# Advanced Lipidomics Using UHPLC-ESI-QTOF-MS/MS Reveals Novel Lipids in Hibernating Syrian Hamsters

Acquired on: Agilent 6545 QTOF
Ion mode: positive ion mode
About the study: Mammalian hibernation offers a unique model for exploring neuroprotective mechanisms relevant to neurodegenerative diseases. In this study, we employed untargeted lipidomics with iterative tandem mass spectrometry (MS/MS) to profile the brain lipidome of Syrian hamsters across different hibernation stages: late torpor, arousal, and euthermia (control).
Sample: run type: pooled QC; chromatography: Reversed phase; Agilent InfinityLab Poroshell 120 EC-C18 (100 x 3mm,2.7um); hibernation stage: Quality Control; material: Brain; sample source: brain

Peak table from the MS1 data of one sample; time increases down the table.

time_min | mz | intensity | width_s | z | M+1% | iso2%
13.72 | 323.163 | 8.0e2 | 314 | - | - | -
13.72 | 279.159 | 7.8e2 | 76 | - | - | -
13.74 | 432.280 | 2.8e3 | 391 | - | - | -
13.74 | 878.825 | 8.8e2 | 8 | - | - | -
13.74 | 989.827 | 8.0e2 | 11 | - | - | -
13.77 | 435.379 | 1.7e3 | 365 | - | - | -
13.77 | 723.698 | 1.7e3 | 14 | 1 | 57 | -
13.77 | 794.806 | 1.6e3 | 12 | 1 | 58 | -
13.79 | 782.723 | 6.3e3 | 13 | 1 | 49 | 17
13.79 | 787.678 | 2.3e3 | 13 | 1 | 59 | -
13.79 | 1113.953 | 1.0e3 | 5 | - | - | -
13.79 | 814.697 | 8.0e2 | 12 | - | - | -
13.81 | 803.652 | 2.3e3 | 12 | 1 | 57 | 27
13.82 | 767.724 | 8.7e3 | 6 | 1 | 54 | 18
13.82 | 726.697 | 2.8e3 | 6 | 1 | 45 | -
13.82 | 731.652 | 2.7e3 | 5 | 1 | 45 | -
13.82 | 537.525 | 1.8e3 | 6 | 1 | 48 | -
13.82 | 747.626 | 1.8e3 | 6 | - | - | -
13.82 | 829.667 | 1.5e3 | 13 | 1 | 59 | -
13.82 | 128.126 | 1.3e3 | 18 | - | - | -
13.82 | 481.462 | 7.9e2 | 5 | - | - | -
13.84 | 808.738 | 3.6e3 | 13 | - | - | -
13.84 | 813.693 | 1.4e3 | 15 | - | - | -
13.84 | 839.710 | 1.2e3 | 15 | - | - | -
13.84 | 932.921 | 1.1e3 | 12 | 1 | 87 | -
13.84 | 908.832 | 1.0e3 | 10 | 1 | 64 | -
13.84 | 227.001 | 9.3e2 | 16 | - | - | -
13.84 | 212.201 | 9.1e2 | 297 | - | - | -
13.86 | 403.361 | 2.3e3 | 368 | - | - | -
13.86 | 311.007 | 9.9e2 | 184 | - | - | -
13.86 | 751.655 | 7.8e2 | 5 | - | - | -
13.87 | 875.780 | 8.3e3 | 12 | 1 | 57 | -
13.87 | 967.828 | 5.3e3 | 10 | 1 | 61 | 23
13.87 | 834.754 | 2.5e3 | 13 | - | - | -
13.87 | 902.800 | 2.0e3 | 16 | - | - | -
13.87 | 927.808 | 1.1e3 | 20 | 1 | 63 | -
13.87 | 736.741 | 7.5e2 | 16 | - | - | -
13.89 | 520.333 | 1.7e3 | 392 | - | - | -
13.89 | 855.684 | 1.2e3 | 14 | 1 | 63 | -
13.89 | 926.801 | 1.1e3 | 10 | - | - | -
13.89 | 931.756 | 1.1e3 | 10 | 1 | 85 | -
13.89 | 953.735 | 8.6e2 | 4 | - | - | -
13.89 | 860.769 | 8.4e2 | 12 | - | - | -
13.89 | 840.713 | 7.7e2 | 15 | - | - | -
13.91 | 948.779 | 2.0e3 | 6 | 1 | 77 | -
13.91 | 892.878 | 9.8e2 | 9 | - | - | -
13.91 | 374.328 | 7.7e2 | 70 | - | - | -
13.91 | 336.311 | 7.6e2 | 57 | - | - | -
13.92 | 901.798 | 3.0e3 | 19 | - | - | -
13.92 | 735.733 | 9.9e2 | 16 | - | - | -
13.92 | 392.991 | 9.0e2 | 34 | - | - | -
13.94 | 124.112 | 5.0e3 | 367 | - | - | -
13.96 | 737.713 | 8.7e2 | 31 | - | - | -
14.01 | 370.991 | 9.2e2 | 320 | - | - | -
14.02 | 216.959 | 1.2e3 | 265 | - | - | -
14.02 | 882.567 | 7.9e2 | 323 | - | - | -
14.04 | 801.694 | 4.9e3 | 9 | 1 | 50 | 13
14.04 | 817.667 | 3.9e3 | 11 | 1 | 58 | 24
14.04 | 271.973 | 9.4e2 | 311 | - | - | -
14.06 | 900.801 | 2.7e3 | 8 | - | - | -
14.06 | 879.741 | 2.2e3 | 9 | 1 | 55 | -
14.06 | 895.715 | 1.8e3 | 8 | 1 | 58 | -
14.06 | 905.756 | 1.6e3 | 8 | 1 | 61 | -
14.06 | 735.548 | 1.2e3 | 6 | 1 | 61 | 45
14.06 | 128.126 | 1.1e3 | 7 | - | - | -
14.07 | 848.769 | 4.4e3 | 11 | - | - | -
14.07 | 874.785 | 4.0e3 | 9 | - | - | -
14.07 | 827.709 | 2.2e3 | 11 | 1 | 64 | 23
14.07 | 781.739 | 1.8e3 | 7 | 1 | 67 | -
14.07 | 921.730 | 1.4e3 | 9 | 1 | 53 | -
14.07 | 820.823 | 7.9e2 | 10 | - | - | -
14.09 | 822.754 | 4.4e3 | 12 | - | - | -
14.09 | 853.725 | 2.1e3 | 12 | 1 | 49 | -
14.09 | 991.842 | 8.0e2 | 4 | - | - | -
14.11 | 843.683 | 2.0e3 | 11 | 1 | 56 | 27
14.11 | 869.700 | 1.7e3 | 13 | 1 | 59 | -
14.11 | 226.989 | 1.4e3 | 68 | - | - | -
14.12 | 965.831 | 1.7e3 | 8 | 1 | 64 | -
14.12 | 131.162 | 1.3e3 | 351 | - | - | -
14.14 | 933.907 | 1.8e3 | 10 | 1 | 85 | -
14.14 | 393.007 | 9.5e2 | 255 | - | - | -
14.17 | 749.749 | 1.1e3 | 29 | 1 | 66 | -
14.19 | 906.893 | 1.1e3 | 4 | - | - | -
14.21 | 906.859 | 1.2e3 | 12 | 1 | 73 | 43
14.21 | 187.032 | 7.8e2 | 25 | - | - | -
14.22 | 402.358 | 7.8e3 | 385 | - | - | -
14.26 | 822.838 | 1.1e3 | 12 | 1 | 66 | -
14.29 | 810.754 | 7.6e3 | 14 | 1 | 59 | 16
14.29 | 815.709 | 3.3e3 | 14 | 1 | 53 | 25
14.29 | 831.683 | 3.2e3 | 14 | 1 | 54 | 26
14.29 | 751.729 | 1.0e3 | 26 | 1 | 54 | -
14.29 | 841.725 | 1.0e3 | 19 | 1 | 68 | -
14.29 | 857.698 | 9.5e2 | 17 | 1 | 67 | -
14.31 | 877.796 | 7.1e3 | 16 | 1 | 58 | -
14.31 | 836.769 | 2.7e3 | 14 | - | - | -
14.32 | 903.812 | 4.2e3 | 15 | 1 | 60 | -
14.32 | 427.388 | 7.8e2 | 153 | - | - | -
14.34 | 795.754 | 3.5e3 | 7 | 1 | 67 | 16
14.34 | 862.785 | 1.3e3 | 15 | - | - | -
14.34 | 239.022 | 9.5e2 | 237 | - | - | -
14.34 | 754.728 | 8.9e2 | 6 | 1 | 57 | -
14.34 | 867.741 | 7.9e2 | 13 | - | - | -
14.36 | 995.860 | 2.5e3 | 11 | 1 | 75 | -
14.36 | 759.678 | 1.0e3 | 6 | - | - | -
14.36 | 210.196 | 9.7e2 | 324 | - | - | -
14.37 | 711.548 | 1.6e3 | 7 | 1 | 55 | -
14.37 | 929.827 | 1.6e3 | 15 | 1 | 59 | -
14.37 | 949.834 | 9.2e2 | 5 | 1 | 62 | -
14.37 | 199.186 | 8.7e2 | 35 | - | - | -
14.39 | 355.368 | 9.3e2 | 146 | - | - | -
14.41 | 156.138 | 7.9e3 | 385 | - | - | -
14.41 | 119.089 | 7.7e2 | 45 | - | - | -
14.44 | 920.910 | 1.0e3 | 9 | 1 | 77 | -
14.46 | 110.084 | 9.5e2 | 68 | - | - | -
14.47 | 226.988 | 1.1e3 | 13 | - | - | -
14.47 | 607.018 | 1.1e3 | 318 | - | - | -
14.47 | 227.175 | 9.7e2 | 175 | - | - | -
14.47 | 964.934 | 7.5e2 | 9 | 1 | 82 | -
14.49 | 457.411 | 7.9e2 | 230 | - | - | -
14.52 | 388.317 | 1.4e3 | 344 | - | - | -
14.52 | 227.001 | 9.8e2 | 9 | - | - | -
14.54 | 876.801 | 5.7e3 | 10 | - | - | -
14.54 | 881.757 | 2.6e3 | 10 | 1 | 68 | 26
14.54 | 923.746 | 1.9e3 | 10 | 1 | 81 | -
14.54 | 128.126 | 1.2e3 | 6 | - | - | -
14.56 | 902.816 | 4.8e3 | 9 | - | - | -
14.56 | 850.785 | 4.7e3 | 10 | - | - | -
14.56 | 897.730 | 2.8e3 | 9 | 1 | 55 | 26
14.56 | 907.772 | 2.2e3 | 10 | 1 | 78 | -
14.57 | 855.740 | 2.4e3 | 10 | 1 | 51 | -
14.59 | 829.725 | 5.3e3 | 9 | 1 | 53 | 16
14.59 | 845.699 | 4.8e3 | 10 | 1 | 62 | 24
14.59 | 871.715 | 2.0e3 | 11 | 1 | 44 | 28
14.64 | 809.769 | 1.1e3 | 7 | 1 | 74 | -
14.66 | 116.144 | 6.4e3 | 382 | - | - | -
14.66 | 409.372 | 1.0e3 | 311 | - | - | -
14.69 | 140.143 | 1.2e3 | 347 | - | - | -
14.69 | 107.967 | 1.1e3 | 224 | - | - | -
14.69 | 961.937 | 7.7e2 | 7 | - | - | -
14.71 | 779.760 | 8.9e2 | 19 | 1 | 56 | -
14.76 | 687.548 | 1.0e3 | 5 | - | - | -
14.79 | 934.890 | 9.3e2 | 11 | 1 | 92 | -
14.79 | 477.310 | 8.3e2 | 293 | - | - | -
14.79 | 372.322 | 7.9e2 | 147 | - | - | -
14.81 | 1009.876 | 7.9e2 | 27 | 1 | 67 | -
14.82 | 241.040 | 2.9e3 | 334 | - | - | -
14.84 | 171.156 | 2.2e3 | 364 | - | - | -
14.84 | 864.800 | 9.5e2 | 21 | - | - | -
14.86 | 152.144 | 2.0e3 | 366 | - | - | -
14.86 | 906.833 | 1.4e3 | 19 | - | - | -
14.86 | 931.843 | 1.4e3 | 16 | 1 | 61 | 34
14.87 | 838.784 | 3.0e3 | 18 | 1 | 65 | 23
14.87 | 843.740 | 1.6e3 | 17 | 1 | 49 | -
14.87 | 198.993 | 1.4e3 | 329 | - | - | -
14.89 | 859.715 | 1.3e3 | 17 | 1 | 63 | -
14.89 | 421.362 | 1.1e3 | 346 | - | - | -
14.91 | 905.828 | 2.3e3 | 18 | - | - | -
14.91 | 117.147 | 8.5e2 | 23 | - | - | -
14.91 | 413.266 | 7.8e2 | 248 | - | - | -
14.92 | 401.348 | 1.3e3 | 289 | - | - | -
14.96 | 823.784 | 1.2e3 | 7 | 1 | 79 | -
14.96 | 242.007 | 1.1e3 | 250 | - | - | -
14.97 | 440.358 | 7.6e2 | 70 | - | - | -
14.99 | 128.126 | 1.5e3 | 18 | - | - | -
14.99 | 564.359 | 1.4e3 | 418 | - | - | -
14.99 | 227.001 | 9.9e2 | 8 | - | - | -
15.01 | 305.303 | 3.3e3 | 387 | - | - | -
15.02 | 428.376 | 1.0e3 | 335 | - | - | -
15.04 | 948.942 | 1.0e3 | 10 | 1 | 63 | -
15.04 | 270.000 | 8.1e2 | 156 | - | - | -
15.06 | 992.967 | 7.8e2 | 8 | 1 | 66 | -
15.11 | 575.469 | 9.4e2 | 318 | - | - | -
15.11 | 758.987 | 7.6e2 | 234 | - | - | -
15.12 | 465.387 | 9.8e2 | 130 | - | - | -
15.14 | 400.345 | 1.2e3 | 341 | - | - | -
15.14 | 1023.891 | 9.1e2 | 30 | 1 | 83 | -
15.14 | 823.749 | 7.7e2 | 50 | - | - | -
15.16 | 101.107 | 2.6e3 | 372 | - | - | -
15.17 | 945.859 | 4.8e3 | 10 | 1 | 64 | 28
15.17 | 904.832 | 1.4e3 | 12 | - | - | -
15.19 | 883.772 | 9.0e2 | 11 | 1 | 63 | -
15.21 | 919.843 | 5.9e3 | 10 | 1 | 63 | 30
15.21 | 909.788 | 8.9e2 | 9 | 1 | 68 | -
15.21 | 899.746 | 8.1e2 | 11 | 1 | 84 | -
15.21 | 925.763 | 7.4e2 | 13 | - | - | -
15.22 | 878.816 | 2.1e3 | 10 | - | - | -
15.22 | 465.030 | 8.3e2 | 295 | - | - | -
15.24 | 852.801 | 6.6e3 | 9 | 1 | 56 | 17
15.24 | 857.756 | 2.9e3 | 9 | 1 | 52 | 21
15.24 | 873.731 | 2.6e3 | 9 | 1 | 67 | 28
15.24 | 226.990 | 1.5e3 | 81 | - | - | -
15.27 | 185.169 | 9.8e2 | 266 | - | - | -
15.31 | 541.451 | 1.2e3 | 350 | - | - | -
15.32 | 138.128 | 6.6e3 | 368 | - | - | -
15.32 | 333.335 | 1.5e3 | 386 | - | - | -
15.32 | 398.232 | 1.2e3 | 250 | - | - | -
15.39 | 534.996 | 7.6e2 | 256 | - | - | -
15.42 | 131.006 | 2.4e3 | 310 | - | - | -
15.42 | 169.133 | 1.2e3 | 76 | - | - | -
15.44 | 110.084 | 1.2e3 | 70 | - | - | -
